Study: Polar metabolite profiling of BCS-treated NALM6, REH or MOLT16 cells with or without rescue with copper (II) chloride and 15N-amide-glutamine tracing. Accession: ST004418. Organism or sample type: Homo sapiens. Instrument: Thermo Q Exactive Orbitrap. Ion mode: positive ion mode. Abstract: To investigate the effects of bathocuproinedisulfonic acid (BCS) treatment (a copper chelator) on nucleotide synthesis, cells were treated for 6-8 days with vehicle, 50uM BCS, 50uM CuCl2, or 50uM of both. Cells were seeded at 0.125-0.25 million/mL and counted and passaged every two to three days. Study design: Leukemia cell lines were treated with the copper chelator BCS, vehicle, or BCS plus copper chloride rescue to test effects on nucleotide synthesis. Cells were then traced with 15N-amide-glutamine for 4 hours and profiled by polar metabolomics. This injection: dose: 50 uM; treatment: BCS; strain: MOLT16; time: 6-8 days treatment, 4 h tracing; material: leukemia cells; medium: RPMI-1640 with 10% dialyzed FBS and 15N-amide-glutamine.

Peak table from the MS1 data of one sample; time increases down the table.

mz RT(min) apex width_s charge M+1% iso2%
464.843 18.74 1.9e5 9 - - -
398.871 18.74 1.5e5 11 - - -
570.808 18.74 1.2e5 9 - - -
129.139 18.87 5.0e5 111 - - -
793.760 18.89 1.1e5 9 - - -
418.871 18.89 8.4e4 10 - - -
312.906 18.92 1.5e5 9 - - -
960.252 18.92 8.2e4 7 - - -
168.954 18.94 2.8e5 10 - - -
217.105 18.94 1.7e5 10 - - -
266.172 18.96 4.0e5 15 - - -
286.927 18.96 2.1e5 15 - - -
762.759 18.99 3.1e5 23 - - -
288.195 18.99 2.0e5 140 - - -
327.007 18.99 1.8e5 263 - - -
79.647 18.99 1.6e5 12 - - -
115.123 18.99 1.3e5 299 - - -
398.839 19.01 3.4e5 26 - - -
378.878 19.01 2.4e5 33 - - -
951.735 19.01 2.4e5 10 - - -
843.296 19.01 2.3e5 10 - - -
484.895 19.01 2.3e5 45 - - -
418.960 19.01 1.9e5 19 - - -
77.642 19.01 1.5e5 19 - - -
128.946 19.04 8.2e5 20 - - -
907.776 19.04 5.4e5 25 - - -
128.992 19.04 5.4e5 29 - - -
128.942 19.04 4.6e5 9 - - -
751.767 19.04 4.3e5 19 - - -
888.735 19.04 4.0e5 26 - - -
718.829 19.04 4.0e5 20 - - -
234.902 19.04 3.6e5 12 - - -
929.758 19.04 3.4e5 19 - - -
100.112 19.04 3.3e5 444 - - -
104.008 19.04 3.3e5 25 - - -
721.775 19.04 3.1e5 23 - - -
128.916 19.04 3.1e5 12 - - -
759.316 19.04 2.3e5 23 - - -
815.744 19.04 2.1e5 25 - - -
248.931 19.04 2.1e5 28 - - -
147.169 19.04 1.7e5 48 - - -
329.004 19.04 1.4e5 19 - - -
948.760 19.06 9.5e5 17 - - -
425.867 19.06 8.1e5 22 - - -
435.854 19.06 7.8e5 23 - - -
645.809 19.06 6.8e5 17 - - -
740.782 19.06 6.1e5 16 - - -
771.778 19.06 5.5e5 14 - - -
897.753 19.06 4.6e5 22 - - -
526.832 19.06 4.0e5 23 - - -
128.965 19.06 3.6e5 12 - - -
106.972 19.06 3.5e5 29 - - -
854.288 19.06 3.3e5 26 - - -
332.868 19.06 3.2e5 32 - - -
644.338 19.06 2.9e5 32 - - -
466.886 19.06 2.6e5 23 - - -
77.643 19.06 2.3e5 19 - - -
302.904 19.06 2.2e5 12 - - -
82.089 19.06 2.0e5 16 - - -
750.296 19.06 1.9e5 12 - - -
88.978 19.06 1.5e5 13 - - -
84.531 19.06 9.8e4 13 - - -
895.782 19.08 9.6e5 23 - - -
561.827 19.08 8.6e5 23 - - -
169.950 19.08 8.0e5 30 - - -
886.759 19.08 7.5e5 7 - - -
274.924 19.08 7.3e5 28 - - -
677.808 19.08 6.7e5 20 1 57 -
477.846 19.08 6.1e5 19 - - -
667.791 19.08 6.0e5 22 - - -
554.813 19.08 5.5e5 20 - - -
770.307 19.08 4.6e5 23 - - -
82.026 19.08 4.1e5 14 - - -
870.696 19.08 3.7e5 22 - - -
105.042 19.08 2.7e5 17 - - -
918.266 19.08 2.7e5 10 - - -
298.921 19.08 2.7e5 29 - - -
593.330 19.08 2.4e5 20 - - -
70.754 19.08 2.4e5 16 - - -
976.661 19.08 2.2e5 23 - - -
128.932 19.08 2.0e5 10 - - -
85.219 19.08 1.9e5 23 - - -
100.752 19.08 1.8e5 10 - - -
550.840 19.11 9.4e5 16 - - -
603.820 19.11 8.5e5 20 - - -
862.807 19.11 6.8e5 19 - - -
855.759 19.11 6.7e5 16 - - -
413.859 19.11 6.5e5 17 - - -
559.854 19.11 6.3e5 13 - - -
910.720 19.11 5.7e5 22 - - -
292.875 19.11 5.5e5 28 - - -
398.883 19.11 5.2e5 26 - - -
739.310 19.11 4.4e5 13 2 111 -
549.870 19.11 4.3e5 26 - - -
711.752 19.11 4.1e5 17 - - -
413.265 19.11 4.0e5 36 - - -
169.980 19.11 3.9e5 30 - - -
72.758 19.11 3.6e5 19 - - -
709.779 19.11 3.2e5 26 - - -
447.347 19.11 3.1e5 14 - - -
317.915 19.11 2.8e5 28 - - -
615.308 19.11 2.8e5 17 - - -
823.292 19.11 2.7e5 23 - - -
889.741 19.11 2.4e5 22 - - -
700.762 19.11 2.3e5 23 - - -
834.283 19.11 2.1e5 22 - - -
226.905 19.11 2.1e5 16 - - -
98.310 19.11 1.9e5 19 - - -
979.763 19.13 9.8e5 16 - - -
791.789 19.13 9.0e5 23 - - -
959.752 19.13 8.5e5 20 - - -
842.795 19.13 8.4e5 17 - - -
729.790 19.13 7.9e5 12 - - -
946.787 19.13 7.5e5 17 - - -
583.809 19.13 6.7e5 12 - - -
84.964 19.13 6.6e5 28 - - -
802.779 19.13 6.6e5 25 - - -
466.855 19.13 6.1e5 22 - - -
170.950 19.13 5.4e5 29 - - -
697.317 19.13 5.1e5 16 - - -
970.743 19.13 4.9e5 28 - - -
655.329 19.13 4.9e5 17 - - -
426.867 19.13 4.8e5 23 - - -
812.300 19.13 4.5e5 22 - - -
813.771 19.13 4.4e5 20 - - -
972.716 19.13 4.3e5 20 - - -
675.334 19.13 4.0e5 19 - - -
747.827 19.13 3.9e5 20 - - -
70.315 19.13 3.5e5 20 - - -
75.200 19.13 3.1e5 20 - - -
689.769 19.13 3.0e5 13 - - -
209.973 19.13 2.7e5 22 - - -
824.796 19.13 2.5e5 19 - - -
193.131 19.13 2.4e5 32 - - -
73.196 19.13 2.4e5 22 - - -
79.647 19.13 2.4e5 13 - - -
624.328 19.13 2.0e5 33 - - -
75.200 19.13 2.0e5 20 - - -
571.347 19.13 1.9e5 16 - - -
107.641 19.13 1.2e5 19 - - -
950.734 19.16 1.1e6 22 - - -
519.839 19.16 8.1e5 22 - - -
866.754 19.16 7.8e5 23 - - -
497.856 19.16 6.8e5 16 - - -
954.679 19.16 6.4e5 25 - - -
687.797 19.16 6.3e5 26 - - -
590.856 19.16 6.3e5 17 - - -
656.799 19.16 6.0e5 23 - - -
625.798 19.16 4.7e5 13 - - -
792.290 19.16 3.3e5 17 - - -
761.789 19.16 3.2e5 26 - - -
381.902 19.16 3.1e5 23 - - -
865.279 19.16 3.0e5 20 - - -
907.273 19.16 2.9e5 20 - - -
500.329 19.16 2.6e5 7 - - -
835.753 19.16 2.0e5 19 - - -
455.864 19.16 1.8e5 16 - - -
86.974 19.16 1.6e5 13 - - -
88.022 19.16 1.6e5 52 - - -
499.827 19.18 1.0e6 22 - - -
937.776 19.18 9.3e5 19 - - -
274.925 19.18 7.6e5 16 - - -
234.928 19.18 7.4e5 29 - - -
593.832 19.18 6.9e5 20 1 41 -
572.805 19.18 6.7e5 13 - - -
848.713 19.18 6.2e5 17 - - -
128.914 19.18 5.9e5 29 - - -
625.785 19.18 5.2e5 25 - - -
128.944 19.18 4.9e5 17 - - -
678.765 19.18 4.6e5 17 - - -
234.933 19.18 4.3e5 30 - - -
717.327 19.18 3.9e5 20 2 142 -
666.321 19.18 3.6e5 14 - - -
635.318 19.18 3.2e5 22 - - -
896.281 19.18 3.2e5 23 - - -
938.277 19.18 2.8e5 14 - - -
613.336 19.18 2.7e5 14 - - -
82.089 19.18 2.3e5 13 - - -
695.846 19.18 2.3e5 29 - - -
765.735 19.18 2.1e5 16 - - -
91.421 19.18 1.9e5 22 - - -
290.239 19.18 1.9e5 28 - - -
833.782 19.21 1.0e6 17 - - -
634.817 19.21 1.0e6 22 - - -
158.165 19.21 1.0e6 71 - - -
528.856 19.21 7.9e5 17 - - -
823.794 19.21 4.9e5 28 - - -
656.831 19.21 4.9e5 20 - - -
686.325 19.21 4.6e5 17 - - -
540.350 19.21 3.5e5 13 - - -
393.862 19.21 3.4e5 28 - - -
885.291 19.21 3.2e5 13 - - -
781.299 19.21 3.1e5 16 - - -
79.647 19.21 2.8e5 10 - - -
550.871 19.21 2.8e5 29 - - -
356.912 19.21 2.6e5 14 - - -
602.349 19.21 2.3e5 26 - - -
398.871 19.21 1.2e5 25 - - -
875.770 19.23 9.2e5 17 - - -
917.765 19.23 8.9e5 26 1 24 -
926.783 19.23 6.0e5 6 - - -
932.701 19.23 5.3e5 25 - - -
442.900 19.23 4.5e5 23 - - -
939.747 19.23 3.8e5 26 - - -
114.092 19.23 3.6e5 492 - - -
316.919 19.23 3.5e5 25 - - -
705.834 19.23 3.4e5 25 - - -
708.309 19.23 3.1e5 13 - - -
663.846 19.23 2.9e5 23 - - -
528.888 19.23 2.3e5 26 - - -
382.903 19.23 2.2e5 16 - - -
877.742 19.23 2.1e5 25 - - -
327.007 19.23 1.5e5 49 - - -
331.208 19.25 1.5e5 19 - - -
101.071 19.25 1.2e5 50 - - -
128.961 19.28 9.0e5 32 - - -
941.715 19.28 2.7e5 25 - - -
226.936 19.28 2.5e5 32 - - -
750.297 19.28 2.2e5 13 - - -
288.195 19.28 2.0e5 52 - - -
131.086 19.30 6.8e5 492 - - -
128.969 19.30 4.1e5 26 - - -
311.218 19.30 3.0e5 30 - - -
464.843 19.30 2.2e5 17 - - -
112.112 19.30 1.2e5 21 - - -
136.022 19.33 4.3e5 492 - - -
770.808 19.33 1.4e5 10 - - -
418.871 19.33 1.4e5 15 - - -
128.963 19.35 6.2e5 20 - - -
119.086 19.35 6.1e5 286 - - -
170.097 19.35 2.6e5 62 - - -
226.905 19.35 2.0e5 10 - - -
163.133 19.35 1.5e5 43 - - -
425.286 19.35 1.3e5 13 - - -
168.940 19.37 2.2e5 12 - - -
186.912 19.37 1.3e5 12 - - -
312.906 19.37 1.0e5 18 - - -
84.056 19.37 9.7e4 10 - - -
242.175 19.37 9.3e4 40 - - -
180.964 19.40 4.6e5 28 - - -
128.941 19.40 3.4e5 7 - - -
128.968 19.40 2.2e5 6 - - -
150.027 19.40 1.9e5 42 - - -
678.763 19.40 1.7e5 6 - - -
781.299 19.40 1.4e5 9 - - -
296.130 19.40 1.3e5 40 - - -
261.130 19.40 1.1e5 18 - - -
133.079 19.42 2.8e5 46 - - -
84.964 19.42 2.4e5 9 - - -
200.184 19.42 1.4e5 36 - - -
162.954 19.42 1.1e5 18 - - -
140.972 19.45 4.8e5 31 - - -
415.008 19.45 2.0e5 37 - - -
136.062 19.45 1.9e5 37 - - -
115.123 19.45 1.2e5 42 - - -
244.190 19.47 3.4e5 50 1 15 -
213.160 19.47 1.6e5 40 - - -
147.169 19.47 1.2e5 40 - - -
175.119 19.47 1.1e5 25 - - -
72.081 19.47 9.1e4 42 - - -
139.123 19.50 3.1e5 65 - - -
228.195 19.50 1.8e5 46 - - -
239.149 19.50 1.3e5 37 - - -
212.165 19.50 1.3e5 53 - - -
184.181 19.50 1.2e5 33 - - -
175.090 19.50 1.1e5 37 - - -
102.091 19.50 9.2e4 40 - - -
420.318 19.52 1.6e5 36 - - -
172.133 19.52 1.5e5 42 - - -
276.195 19.52 1.3e5 36 - - -
125.071 19.52 1.2e5 36 - - -
393.289 19.52 1.1e5 39 - - -
865.279 19.52 9.2e4 13 - - -
159.169 19.52 8.5e4 27 - - -
158.154 19.55 2.0e5 45 - - -
399.249 19.55 1.7e5 43 - - -
128.950 19.57 4.9e5 10 - - -
83.060 19.57 1.5e5 48 - - -
144.982 19.57 1.0e5 36 - - -
138.091 19.57 8.8e4 36 - - -
122.006 19.57 8.5e4 24 - - -
883.758 19.65 9.1e4 9 - - -
416.000 19.65 9.0e4 33 - - -
190.050 19.67 9.9e4 35 - - -
872.768 19.67 9.1e4 6 - - -
746.797 19.67 8.7e4 9 - - -
830.778 19.67 8.4e4 8 - - -
119.086 19.70 5.4e5 29 - - -
922.749 19.70 1.1e5 11 - - -
117.102 19.70 1.0e5 37 - - -
754.779 19.70 9.7e4 9 - - -
944.724 19.70 9.4e4 6 - - -
630.782 19.72 2.0e5 11 - - -
608.777 19.72 1.7e5 11 - - -
674.743 19.72 1.6e5 11 - - -
692.780 19.72 1.5e5 12 - - -
648.819 19.72 1.4e5 11 - - -
714.763 19.72 1.4e5 11 - - -
652.765 19.72 1.3e5 12 - - -
732.800 19.72 1.2e5 12 - - -
838.761 19.72 1.2e5 11 - - -
820.730 19.72 9.4e4 14 - - -
798.746 19.72 8.9e4 9 - - -
396.847 19.75 9.1e5 12 - - -
462.820 19.75 7.1e5 11 1 6 9
502.813 19.75 4.0e5 12 - - -
568.783 19.75 4.0e5 12 - - -
113.107 19.75 3.1e5 53 - - -
440.838 19.75 2.0e5 12 - - -
670.802 19.75 2.0e5 11 - - -
524.821 19.75 1.8e5 11 - - -
586.820 19.75 1.8e5 11 - - -
608.803 19.75 1.7e5 12 - - -
502.839 19.75 1.7e5 14 - - -
546.805 19.75 1.5e5 11 - - -
564.838 19.75 1.1e5 12 - - -
542.859 19.75 1.1e5 14 - - -
239.139 19.75 1.0e5 35 - - -
736.748 19.75 9.5e4 12 - - -
436.840 19.75 8.2e4 11 - - -
334.873 19.77 3.6e5 14 - - -
418.855 19.77 2.5e5 12 - - -
584.758 19.77 2.4e5 11 - - -
518.787 19.77 2.2e5 11 - - -
224.912 19.77 1.8e5 15 - - -
686.772 19.77 1.6e5 8 - - -
312.891 19.77 1.5e5 15 - - -
624.773 19.77 1.4e5 9 - - -
480.856 19.77 1.3e5 14 - - -
708.755 19.77 1.2e5 9 - - -
562.776 19.77 1.2e5 11 - - -
646.756 19.77 1.1e5 11 - - -
730.739 19.77 1.1e5 11 - - -
690.717 19.77 1.0e5 9 - - -
624.747 19.77 9.9e4 9 - - -
668.741 19.77 9.2e4 11 - - -
358.852 19.77 9.0e4 14 - - -
770.753 19.77 9.0e4 9 - - -
268.902 19.77 9.0e4 17 - - -
144.934 19.77 8.9e4 18 - - -
412.821 19.80 5.8e5 12 - - -
478.794 19.80 4.4e5 12 - - -
163.112 19.80 1.8e5 486 - - -
456.812 19.80 1.7e5 12 - - -
518.813 19.80 1.2e5 11 - - -
540.796 19.80 1.0e5 11 - - -
186.918 19.80 8.8e4 15 - - -
228.909 19.80 8.3e4 18 - - -
372.828 19.82 7.9e5 14 1 4 14
350.847 19.82 2.7e5 14 - - -
164.067 19.82 2.3e5 32 - - -
600.732 19.82 1.7e5 11 - - -
434.829 19.82 1.6e5 14 - - -
534.762 19.82 1.6e5 11 - - -
496.831 19.82 1.1e5 12 - - -
558.829 19.82 1.1e5 14 - - -
618.765 19.82 1.1e5 11 - - -
680.763 19.82 1.1e5 9 - - -
702.747 19.82 1.0e5 11 - - -
580.812 19.82 9.9e4 12 - - -
578.750 19.82 9.6e4 9 - - -
664.793 19.82 9.6e4 14 - - -
662.732 19.82 8.9e4 11 - - -
602.795 19.82 8.6e4 11 - - -
640.748 19.82 8.4e4 11 - - -
414.819 19.82 8.4e4 11 - - -
786.728 19.82 8.2e4 11 - - -
494.768 19.85 3.7e5 12 - - -
472.786 19.85 1.6e5 12 - - -
596.787 19.85 1.1e5 12 - - -
144.922 19.85 9.1e4 18 - - -
496.766 19.85 8.5e4 11 - - -
428.795 19.87 4.2e5 14 - - -
143.040 19.87 2.6e5 29 - - -
616.702 19.87 1.5e5 12 - - -
80.954 19.87 1.3e5 17 - - -
512.805 19.87 1.2e5 12 - - -
550.736 19.87 1.2e5 12 - - -
328.865 19.87 1.1e5 14 - - -
718.722 19.87 1.1e5 12 - - -
634.739 19.87 1.1e5 12 - - -
430.793 19.87 1.0e5 14 - - -
534.787 19.87 9.4e4 12 - - -
572.741 19.87 9.3e4 11 - - -
512.740 19.87 9.1e4 12 - - -
594.725 19.87 8.8e4 12 - - -
656.722 19.87 8.6e4 11 - - -
678.702 19.87 8.3e4 12 - - -
388.803 19.90 5.7e5 14 - - -
510.742 19.90 3.2e5 12 - - -
450.804 19.90 1.6e5 14 - - -
632.677 19.90 1.2e5 11 - - -
390.800 19.90 1.2e5 14 - - -
672.697 19.90 9.9e4 11 - - -
322.831 19.92 9.8e5 12 - - -
200.894 19.92 8.8e5 14 - - -
212.095 19.92 6.5e5 37 - - -
324.829 19.92 2.1e5 11 - - -
574.804 19.92 1.1e5 14 - - -
344.839 19.92 1.1e5 11 - - -
